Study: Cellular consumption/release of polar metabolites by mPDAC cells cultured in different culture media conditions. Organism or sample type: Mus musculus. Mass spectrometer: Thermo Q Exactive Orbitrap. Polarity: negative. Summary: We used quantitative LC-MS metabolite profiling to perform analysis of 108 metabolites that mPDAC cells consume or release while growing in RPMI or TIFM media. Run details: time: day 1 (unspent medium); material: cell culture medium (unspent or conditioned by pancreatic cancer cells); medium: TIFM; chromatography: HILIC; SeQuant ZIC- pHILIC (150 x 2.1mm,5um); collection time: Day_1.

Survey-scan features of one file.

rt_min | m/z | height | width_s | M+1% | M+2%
7.52 | 272.885 | 4.2e5 | 72 | - | -
7.54 | 116.929 | 4.6e5 | 129 | - | -
7.56 | 96.971 | 4.6e5 | 7 | - | -
7.58 | 172.959 | 3.3e6 | 40 | - | -
7.58 | 100.986 | 4.3e5 | 11 | - | -
7.58 | 95.981 | 3.2e5 | 16 | - | -
7.58 | 173.959 | 3.0e5 | 38 | 16 | -
7.60 | 232.927 | 4.2e5 | 37 | - | -
7.60 | 199.039 | 3.1e5 | 12 | 5 | -
7.65 | 94.981 | 8.7e6 | 17 | - | -
7.65 | 290.039 | 2.8e5 | 11 | - | -
7.69 | 116.073 | 9.0e6 | 12 | 5 | -
7.69 | 121.089 | 2.9e5 | 12 | - | -
7.71 | 104.000 | 1.5e6 | 14 | - | -
7.71 | 96.971 | 5.2e5 | 13 | - | -
7.77 | 100.986 | 4.2e5 | 8 | - | -
7.79 | 151.027 | 1.6e7 | 14 | 5 | -
7.79 | 303.062 | 6.7e5 | 11 | 12 | -
7.79 | 214.024 | 3.7e5 | 16 | 4 | -
7.83 | 94.981 | 9.3e6 | 14 | - | -
7.99 | 181.102 | 5.6e5 | 11 | - | -
8.03 | 114.057 | 5.8e6 | 12 | 5 | -
8.03 | 119.074 | 3.3e6 | 11 | - | -
8.03 | 104.000 | 1.8e6 | 13 | 2 | -
8.03 | 271.143 | 3.3e5 | 9 | - | -
8.05 | 156.079 | 7.3e7 | 5 | - | -
8.07 | 321.172 | 3.0e5 | 6 | - | -
8.09 | 259.057 | 4.4e5 | 20 | - | -
8.11 | 256.005 | 4.1e5 | 19 | - | -
8.13 | 313.166 | 1.4e6 | 15 | - | -
8.13 | 178.061 | 6.5e5 | 16 | - | -
8.13 | 202.085 | 4.5e5 | 15 | - | -
8.13 | 156.069 | 2.9e5 | 14 | - | -
8.15 | 94.981 | 1.3e7 | 24 | - | -
8.15 | 104.000 | 1.7e6 | 9 | - | -
8.15 | 486.224 | 1.1e6 | 13 | - | -
8.15 | 319.152 | 1.0e6 | 13 | - | -
8.15 | 478.238 | 4.9e5 | 12 | - | -
8.15 | 181.079 | 2.9e5 | 18 | - | -
8.15 | 216.046 | 2.8e5 | 25 | - | -
8.17 | 156.079 | 1.4e8 | 8 | 0 | 1
8.17 | 321.152 | 6.5e7 | 14 | 1 | 2
8.17 | 320.156 | 1.4e7 | 14 | - | -
8.17 | 155.076 | 4.3e6 | 14 | - | -
8.17 | 192.056 | 3.7e6 | 19 | - | -
8.17 | 260.054 | 1.7e6 | 20 | - | -
8.17 | 219.075 | 1.4e6 | 20 | - | -
8.17 | 182.076 | 1.1e6 | 19 | - | -
8.17 | 194.053 | 1.1e6 | 19 | - | -
8.17 | 92.035 | 5.5e5 | 18 | - | -
8.17 | 138.069 | 3.6e5 | 11 | - | -
8.17 | 105.039 | 3.5e5 | 14 | - | -
8.19 | 337.155 | 7.8e5 | 12 | 11 | -
8.19 | 485.228 | 5.7e5 | 11 | - | -
8.19 | 199.085 | 5.2e5 | 12 | - | -
8.21 | 180.068 | 2.3e6 | 14 | 10 | -
8.21 | 156.100 | 2.9e5 | 5 | - | -
8.23 | 156.059 | 3.4e5 | 11 | - | -
8.25 | 270.093 | 2.6e6 | 11 | 4 | 3
8.25 | 105.020 | 9.5e5 | 13 | 3 | -
8.25 | 269.096 | 6.2e5 | 11 | - | -
8.29 | 156.087 | 5.2e5 | 19 | - | -
8.31 | 94.981 | 1.2e7 | 13 | - | -
8.31 | 76.971 | 3.0e5 | 16 | - | -
8.35 | 338.032 | 1.1e6 | 17 | 11 | 7
8.35 | 170.998 | 4.0e5 | 83 | - | -
8.37 | 337.036 | 2.8e5 | 14 | - | -
8.41 | 84.010 | 2.5e6 | 44 | - | -
8.41 | 95.981 | 5.0e5 | 28 | - | -
8.43 | 172.959 | 5.6e6 | 8 | - | -
8.43 | 100.986 | 4.9e5 | 43 | - | -
8.47 | 96.971 | 5.7e5 | 18 | - | -
8.49 | 84.010 | 2.6e6 | 25 | - | -
8.49 | 104.000 | 1.7e6 | 49 | - | -
8.49 | 222.100 | 6.1e5 | 13 | 11 | -
8.49 | 95.981 | 5.4e5 | 5 | - | -
8.51 | 172.959 | 6.7e6 | 6 | - | -
8.51 | 194.908 | 1.0e6 | 37 | - | -
8.51 | 173.959 | 6.6e5 | 30 | 14 | 4
8.51 | 235.956 | 5.1e5 | 30 | - | -
8.51 | 154.949 | 4.7e5 | 30 | - | -
8.51 | 174.956 | 4.2e5 | 30 | - | -
8.53 | 76.971 | 3.4e5 | 42 | - | -
8.56 | 94.981 | 1.3e7 | 12 | - | -
8.58 | 95.981 | 5.2e5 | 10 | - | -
8.60 | 182.086 | 5.6e6 | 12 | - | -
8.66 | 139.044 | 4.2e5 | 12 | - | -
8.68 | 169.057 | 5.2e5 | 12 | - | -
8.68 | 343.024 | 3.3e5 | 12 | 10 | 12
8.70 | 172.959 | 6.1e6 | 13 | - | -
8.70 | 310.905 | 3.8e5 | 24 | - | -
8.72 | 232.927 | 9.4e5 | 29 | - | -
8.72 | 297.088 | 5.7e5 | 12 | - | -
8.74 | 100.986 | 4.3e5 | 7 | - | -
8.78 | 167.022 | 7.0e5 | 11 | 6 | -
8.80 | 80.917 | 9.1e5 | 5 | - | -
8.84 | 78.919 | 1.1e6 | 6 | - | -
8.84 | 95.981 | 5.2e5 | 5 | - | -
8.86 | 142.918 | 8.0e5 | 11 | - | -
8.86 | 332.862 | 6.8e5 | 12 | 14 | 9
8.86 | 330.864 | 6.1e5 | 13 | - | -
8.88 | 254.884 | 3.9e6 | 12 | - | -
8.88 | 252.886 | 3.7e6 | 12 | - | -
8.88 | 80.917 | 1.3e6 | 8 | - | -
8.88 | 140.920 | 7.4e5 | 11 | - | -
8.88 | 253.886 | 3.4e5 | 14 | - | -
8.90 | 255.884 | 3.6e5 | 12 | 16 | -
8.92 | 98.968 | 8.1e6 | 5 | - | -
8.96 | 236.965 | 3.6e5 | 11 | - | -
8.96 | 238.963 | 3.3e5 | 10 | - | -
8.98 | 96.970 | 6.5e7 | 4 | - | -
8.98 | 286.914 | 3.0e6 | 19 | - | -
9.00 | 210.933 | 9.9e6 | 19 | - | -
9.00 | 209.936 | 2.4e6 | 19 | 9 | 34
9.00 | 288.911 | 1.3e6 | 19 | - | -
9.00 | 192.056 | 6.3e5 | 17 | - | -
9.00 | 212.930 | 5.6e5 | 19 | - | -
9.00 | 268.903 | 3.9e5 | 11 | - | -
9.00 | 364.892 | 3.0e5 | 14 | 25 | 39
9.02 | 208.936 | 2.4e7 | 20 | - | -
9.02 | 157.038 | 1.0e7 | 10 | 4 | 1
9.02 | 193.015 | 2.5e6 | 11 | 4 | 37
9.02 | 130.958 | 1.9e6 | 18 | - | -
9.02 | 98.974 | 7.3e5 | 11 | - | -
9.02 | 197.810 | 5.6e5 | 24 | - | -
9.02 | 217.050 | 5.2e5 | 11 | - | -
9.02 | 287.914 | 4.8e5 | 19 | - | -
9.02 | 96.977 | 3.7e5 | 11 | - | -
9.06 | 96.970 | 1.6e8 | 18 | - | -
9.08 | 98.968 | 5.5e7 | 5 | - | -
9.08 | 84.010 | 2.7e6 | 17 | - | -
9.10 | 330.922 | 1.8e6 | 10 | 22 | 39
9.10 | 312.911 | 1.2e6 | 13 | 25 | 48
9.10 | 130.890 | 5.7e5 | 11 | 14 | 48
9.10 | 94.926 | 4.6e5 | 13 | - | -
9.10 | 136.893 | 4.4e5 | 23 | - | -
9.10 | 96.961 | 4.2e5 | 7 | - | -
9.10 | 252.943 | 3.1e5 | 10 | - | -
9.12 | 96.967 | 1.4e6 | 11 | - | -
9.12 | 96.975 | 4.8e5 | 12 | - | -
9.12 | 128.893 | 4.6e5 | 11 | - | -
9.12 | 329.925 | 4.1e5 | 10 | - | -
9.12 | 72.944 | 3.6e5 | 10 | - | -
9.12 | 117.020 | 3.5e5 | 12 | - | -
9.12 | 198.956 | 2.9e5 | 14 | - | -
9.12 | 96.981 | 2.8e5 | 8 | - | -
9.14 | 98.968 | 5.9e7 | 8 | 1 | 1
9.14 | 97.974 | 1.5e6 | 15 | 8 | 34
9.14 | 128.036 | 1.4e6 | 15 | 5 | -
9.14 | 133.053 | 8.6e5 | 17 | - | -
9.14 | 92.929 | 6.7e5 | 13 | - | -
9.16 | 96.980 | 4.5e5 | 12 | - | -
9.18 | 84.010 | 3.1e6 | 6 | - | -
9.18 | 96.974 | 1.1e6 | 12 | - | -
9.18 | 96.967 | 9.4e5 | 6 | - | -
9.18 | 96.962 | 4.2e5 | 14 | - | -
9.20 | 132.955 | 6.9e5 | 19 | - | -
9.20 | 132.869 | 4.2e5 | 25 | - | -
9.20 | 96.962 | 4.1e5 | 8 | - | -
9.20 | 199.807 | 3.1e5 | 24 | - | -
9.20 | 135.069 | 2.8e5 | 13 | - | -
9.22 | 134.896 | 1.4e6 | 23 | - | -
9.22 | 319.009 | 1.0e6 | 7 | 19 | 37
9.22 | 210.101 | 5.0e5 | 7 | - | -
9.22 | 283.032 | 4.7e5 | 13 | - | -
9.22 | 195.812 | 4.5e5 | 24 | - | -
9.22 | 150.032 | 2.9e5 | 17 | - | -
9.24 | 215.035 | 6.4e7 | 18 | 7 | 34
9.24 | 221.055 | 7.3e6 | 17 | - | -
9.24 | 223.052 | 2.4e6 | 17 | - | -
9.24 | 98.975 | 4.5e5 | 6 | - | -
9.24 | 220.051 | 3.2e5 | 18 | - | -
9.28 | 94.981 | 1.3e7 | 27 | - | -
9.28 | 293.012 | 3.2e5 | 14 | - | -
9.30 | 89.025 | 1.0e6 | 6 | - | -
9.32 | 96.971 | 4.7e7 | 8 | - | -
9.32 | 217.039 | 4.1e5 | 20 | - | -
9.34 | 94.981 | 1.4e7 | 5 | - | -
9.34 | 95.981 | 5.5e5 | 21 | - | -
9.36 | 118.052 | 9.5e6 | 13 | 3 | 1
9.38 | 101.025 | 8.3e5 | 7 | - | -
9.38 | 122.065 | 5.2e5 | 13 | - | -
9.40 | 205.037 | 4.2e5 | 11 | 7 | -
9.42 | 154.063 | 6.1e6 | 14 | 6 | -
9.42 | 84.010 | 3.2e6 | 14 | - | -
9.42 | 89.025 | 2.0e6 | 7 | 1 | -
9.42 | 160.084 | 1.5e6 | 13 | - | -
9.44 | 298.117 | 9.3e5 | 15 | 10 | 2
9.44 | 96.978 | 3.7e5 | 5 | - | -
9.44 | 76.971 | 3.3e5 | 34 | - | -
9.46 | 334.128 | 7.3e5 | 15 | 15 | -
9.46 | 340.149 | 3.3e5 | 13 | - | -
9.48 | 299.159 | 3.2e5 | 13 | - | -
9.50 | 94.981 | 1.5e7 | 8 | - | -
9.50 | 318.099 | 1.8e6 | 13 | 12 | 3
9.50 | 101.025 | 1.2e6 | 7 | - | -
9.50 | 171.008 | 9.3e5 | 13 | 4 | -
9.50 | 71.014 | 5.8e5 | 13 | - | -
9.50 | 129.020 | 4.3e5 | 12 | 11 | -
9.52 | 112.052 | 3.5e5 | 6 | - | -
9.54 | 88.041 | 2.1e7 | 6 | - | -
9.54 | 130.063 | 1.8e7 | 13 | 4 | 1
9.54 | 84.010 | 3.0e6 | 15 | - | -
9.54 | 104.000 | 1.3e6 | 9 | - | -
9.56 | 366.112 | 8.9e5 | 22 | - | -
9.58 | 310.128 | 1.2e6 | 15 | 12 | 2
9.58 | 91.051 | 8.0e5 | 12 | - | -
9.58 | 71.014 | 6.7e5 | 5 | - | -
9.60 | 88.041 | 2.1e7 | 11 | 2 | -
9.60 | 367.108 | 3.5e6 | 22 | 14 | -
9.60 | 170.059 | 3.0e5 | 11 | - | -
9.61 | 373.129 | 7.4e5 | 24 | 8 | 5
9.63 | 95.981 | 6.3e5 | 14 | - | -
9.63 | 283.116 | 2.8e5 | 15 | - | -
9.67 | 359.123 | 1.3e6 | 14 | 13 | 4
9.67 | 149.047 | 3.6e5 | 26 | 7 | -
9.69 | 145.063 | 2.7e6 | 4 | - | -
9.69 | 113.025 | 2.3e6 | 20 | 5 | -
9.69 | 131.036 | 4.6e5 | 29 | 11 | -
9.69 | 76.971 | 3.8e5 | 7 | - | -
9.69 | 547.172 | 3.6e5 | 14 | 26 | -
9.71 | 94.981 | 1.5e7 | 7 | - | -
9.71 | 179.058 | 7.7e6 | 21 | 5 | 1
9.71 | 96.971 | 6.5e6 | 6 | - | -
9.71 | 89.025 | 3.7e6 | 8 | - | -
9.71 | 161.047 | 2.1e6 | 22 | 6 | 2
9.71 | 101.025 | 1.9e6 | 19 | - | -
9.71 | 119.036 | 1.9e6 | 20 | 4 | -
9.71 | 143.036 | 1.0e6 | 25 | 8 | -
9.71 | 71.014 | 9.1e5 | 12 | - | -
9.71 | 185.078 | 8.8e5 | 22 | - | -
9.71 | 242.054 | 8.7e5 | 27 | 7 | -
9.71 | 205.054 | 3.0e5 | 32 | 14 | -
9.73 | 167.067 | 8.6e5 | 14 | - | -
9.73 | 92.035 | 4.5e5 | 29 | - | -
9.73 | 361.010 | 2.7e5 | 13 | - | -
9.75 | 325.128 | 1.8e6 | 9 | 12 | 3
9.75 | 330.145 | 5.4e5 | 9 | - | -
9.77 | 346.059 | 3.8e5 | 13 | 15 | -
9.79 | 304.073 | 2.9e6 | 13 | 9 | 4
9.79 | 310.093 | 3.5e5 | 13 | - | -
9.81 | 271.006 | 3.2e5 | 26 | - | -
9.83 | 307.077 | 4.3e5 | 24 | 8 | -
9.83 | 127.052 | 4.0e5 | 14 | - | -
9.83 | 124.003 | 3.6e5 | 8 | - | -
9.85 | 145.063 | 2.0e7 | 14 | 5 | 1
9.85 | 150.080 | 5.8e6 | 13 | - | -
9.85 | 95.981 | 7.1e5 | 22 | - | -
9.85 | 76.971 | 3.7e5 | 14 | - | -
9.85 | 165.021 | 3.5e5 | 11 | - | -
9.87 | 94.981 | 1.6e7 | 18 | - | -
9.87 | 113.025 | 8.1e5 | 7 | - | -
9.87 | 270.079 | 3.7e5 | 13 | 9 | -
9.89 | 79.958 | 4.6e5 | 6 | - | -
9.91 | 124.008 | 5.9e7 | 18 | 1 | 2
9.91 | 98.968 | 1.3e6 | 15 | - | -
9.93 | 249.024 | 1.7e6 | 15 | 5 | 9
9.95 | 124.013 | 4.6e5 | 16 | - | -
9.97 | 127.012 | 1.5e7 | 17 | - | -
9.97 | 252.028 | 7.8e5 | 15 | - | -
9.97 | 112.053 | 6.8e5 | 27 | - | -
9.99 | 79.958 | 4.9e5 | 9 | - | -
10.01 | 84.010 | 3.4e6 | 25 | 3 | -
10.01 | 131.047 | 2.6e6 | 14 | 4 | -
10.01 | 129.008 | 6.9e5 | 17 | - | -
10.01 | 135.061 | 4.4e5 | 13 | - | -
10.09 | 84.010 | 3.1e6 | 12 | - | -
10.09 | 167.067 | 9.9e5 | 12 | - | -
10.11 | 195.082 | 5.3e6 | 12 | - | -
10.11 | 188.058 | 2.8e6 | 12 | 7 | 1
10.13 | 95.981 | 6.4e5 | 5 | - | -
10.15 | 300.979 | 7.7e5 | 13 | - | -
10.15 | 96.978 | 4.7e5 | 86 | - | -
10.17 | 297.975 | 2.6e6 | 14 | - | -
10.17 | 235.956 | 4.4e5 | 13 | - | -
10.17 | 102.057 | 3.7e5 | 26 | - | -
10.17 | 375.953 | 3.4e5 | 12 | 20 | 19
10.18 | 94.981 | 1.6e7 | 21 | - | -
10.18 | 172.959 | 3.6e6 | 11 | - | -
10.18 | 104.000 | 1.4e6 | 38 | - | -
10.18 | 98.968 | 9.5e5 | 7 | - | -
10.18 | 208.936 | 8.5e5 | 13 | - | -
10.18 | 95.981 | 6.3e5 | 42 | - | -
10.18 | 76.971 | 4.1e5 | 15 | - | -
10.18 | 232.927 | 3.6e5 | 11 | - | -
10.18 | 210.933 | 3.1e5 | 14 | - | -
10.18 | 194.907 | 2.8e5 | 15 | - | -
10.20 | 107.046 | 3.1e6 | 4 | - | -
10.20 | 173.959 | 3.3e5 | 12 | 12 | -
10.24 | 104.036 | 5.0e6 | 6 | - | -
10.24 | 76.032 | 4.1e6 | 5 | - | -
10.24 | 281.013 | 1.4e6 | 7 | - | -
10.24 | 278.003 | 1.1e6 | 7 | - | -
10.24 | 287.111 | 4.4e5 | 8 | 8 | -
10.24 | 284.101 | 3.2e5 | 7 | - | -
10.28 | 74.025 | 9.5e6 | 6 | 2 | -
10.28 | 306.079 | 5.2e5 | 11 | 10 | -
10.30 | 84.010 | 3.1e6 | 12 | - | -
10.30 | 325.031 | 5.1e5 | 8 | - | -
10.30 | 266.942 | 3.2e5 | 8 | - | -
10.32 | 76.032 | 1.0e7 | 12 | - | -
10.32 | 110.986 | 3.5e6 | 9 | 2 | -
10.32 | 320.014 | 9.9e5 | 8 | 8 | 10
10.32 | 318.107 | 6.9e5 | 11 | - | -
10.32 | 188.964 | 4.9e5 | 8 | - | -
10.34 | 74.025 | 9.5e6 | 11 | 2 | 1
10.34 | 78.960 | 5.5e5 | 9 | - | -
10.34 | 151.059 | 2.8e5 | 14 | - | -
10.36 | 150.061 | 1.4e6 | 14 | - | -
10.36 | 258.040 | 5.6e5 | 8 | - | -
10.36 | 263.057 | 3.5e5 | 8 | - | -
10.38 | 146.047 | 7.9e7 | 13 | 5 | 1
10.38 | 151.064 | 4.4e7 | 14 | 0 | 1
10.38 | 244.061 | 1.9e6 | 12 | 7 | -
10.38 | 130.052 | 3.7e5 | 12 | - | -
10.38 | 182.060 | 3.7e5 | 13 | - | -
10.38 | 298.118 | 2.8e5 | 11 | - | -
10.40 | 174.042 | 1.7e7 | 12 | 6 | 1
10.40 | 180.992 | 4.2e5 | 12 | - | -
10.40 | 293.101 | 3.1e5 | 11 | - | -
10.42 | 146.042 | 6.2e5 | 13 | - | -
10.42 | 151.057 | 3.4e5 | 14 | - | -
10.44 | 128.036 | 3.1e6 | 18 | 5 | -
10.44 | 133.053 | 1.5e6 | 16 | - | -
10.44 | 146.042 | 4.0e5 | 6 | - | -
10.46 | 194.050 | 2.6e6 | 12 | - | -
10.48 | 152.048 | 7.2e6 | 12 | - | -
10.48 | 174.090 | 1.7e6 | 13 | 7 | -
10.48 | 131.084 | 4.6e5 | 12 | - | -
10.48 | 180.110 | 4.4e5 | 13 | - | -
10.50 | 104.000 | 1.3e6 | 20 | - | -
10.50 | 98.968 | 7.3e5 | 21 | - | -
10.52 | 136.045 | 3.2e7 | 5 | - | -
10.52 | 132.031 | 2.3e7 | 5 | - | -
10.60 | 160.063 | 4.2e5 | 12 | - | -
10.62 | 136.045 | 5.0e7 | 7 | 0 | 1
10.62 | 76.040 | 1.0e6 | 5 | - | -
10.64 | 132.031 | 3.8e7 | 12 | 4 | 1
10.64 | 84.010 | 3.2e6 | 19 | - | -
10.64 | 135.041 | 1.2e6 | 14 | - | -
10.64 | 119.018 | 3.1e5 | 11 | - | -
10.64 | 291.065 | 3.0e5 | 9 | - | -
10.66 | 104.000 | 1.2e6 | 40 | - | -
10.66 | 191.021 | 4.7e5 | 40 | - | -
10.68 | 121.034 | 9.6e6 | 12 | - | -
10.68 | 76.040 | 1.1e6 | 5 | - | -
10.68 | 310.011 | 7.3e5 | 19 | - | -
10.68 | 120.030 | 3.2e5 | 12 | - | -
10.70 | 76.040 | 1.0e6 | 8 | - | -
10.70 | 305.998 | 5.1e5 | 19 | - | -
10.72 | 129.020 | 8.4e6 | 7 | 5 | 1
10.74 | 85.030 | 6.2e5 | 12 | 4 | -
10.77 | 147.031 | 5.6e6 | 5 | - | -
10.77 | 112.053 | 2.0e6 | 14 | - | -
10.77 | 211.077 | 2.8e5 | 11 | - | -
10.79 | 210.030 | 2.7e6 | 11 | 4 | 1
10.79 | 163.036 | 3.6e5 | 13 | - | -
10.81 | 181.046 | 1.3e7 | 12 | - | -
10.81 | 175.026 | 2.8e6 | 12 | 6 | 2
10.81 | 90.020 | 8.6e5 | 12 | - | -
10.81 | 323.031 | 7.5e5 | 13 | 9 | -
10.81 | 180.043 | 4.4e5 | 11 | - | -
10.87 | 117.020 | 1.6e7 | 12 | 4 | 1
10.87 | 73.030 | 3.7e5 | 12 | - | -
10.89 | 94.981 | 1.5e7 | 8 | - | -
10.89 | 147.031 | 1.5e7 | 11 | 5 | 1
10.91 | 84.010 | 2.9e6 | 8 | - | -
10.91 | 112.053 | 2.4e6 | 25 | 4 | -
10.91 | 76.971 | 3.8e5 | 34 | - | -
10.95 | 235.955 | 4.3e5 | 13 | - | -
10.97 | 172.959 | 4.4e6 | 11 | - | -
10.97 | 232.927 | 4.2e5 | 10 | - | -
10.97 | 173.959 | 3.8e5 | 11 | 18 | -
10.97 | 154.949 | 3.3e5 | 10 | - | -
10.99 | 145.015 | 4.6e6 | 4 | - | -
10.99 | 95.981 | 6.6e5 | 18 | - | -
10.99 | 100.986 | 4.5e5 | 110 | - | -
10.99 | 208.936 | 4.1e5 | 11 | - | -
10.99 | 76.971 | 3.8e5 | 8 | - | -
11.01 | 94.981 | 1.5e7 | 7 | - | -
11.01 | 96.978 | 4.5e5 | 14 | - | -
11.03 | 136.045 | 5.4e6 | 6 | - | -
11.03 | 194.908 | 2.8e5 | 18 | - | -
11.05 | 239.019 | 7.5e5 | 10 | 6 | 9
11.07 | 150.032 | 5.5e6 | 10 | - | -
11.07 | 101.025 | 1.1e6 | 10 | 3 | -
11.07 | 247.033 | 5.6e5 | 10 | - | -
11.07 | 318.982 | 4.3e5 | 8 | 10 | -
11.07 | 105.039 | 2.9e5 | 10 | - | -
11.09 | 145.015 | 1.6e7 | 8 | 5 | 1
11.09 | 100.986 | 4.0e5 | 5 | - | -
11.09 | 164.040 | 3.3e5 | 10 | 17 | -
11.11 | 78.960 | 4.5e5 | 6 | - | -
11.13 | 229.014 | 3.7e6 | 11 | 5 | 1
11.13 | 306.992 | 5.8e5 | 7 | 7 | -
11.13 | 191.021 | 5.3e5 | 18 | - | -
11.13 | 384.970 | 3.9e5 | 7 | 11 | -
11.13 | 402.981 | 3.3e5 | 7 | 12 | -
11.15 | 140.013 | 9.7e6 | 12 | 2 | 1
11.15 | 84.010 | 2.9e6 | 23 | - | -
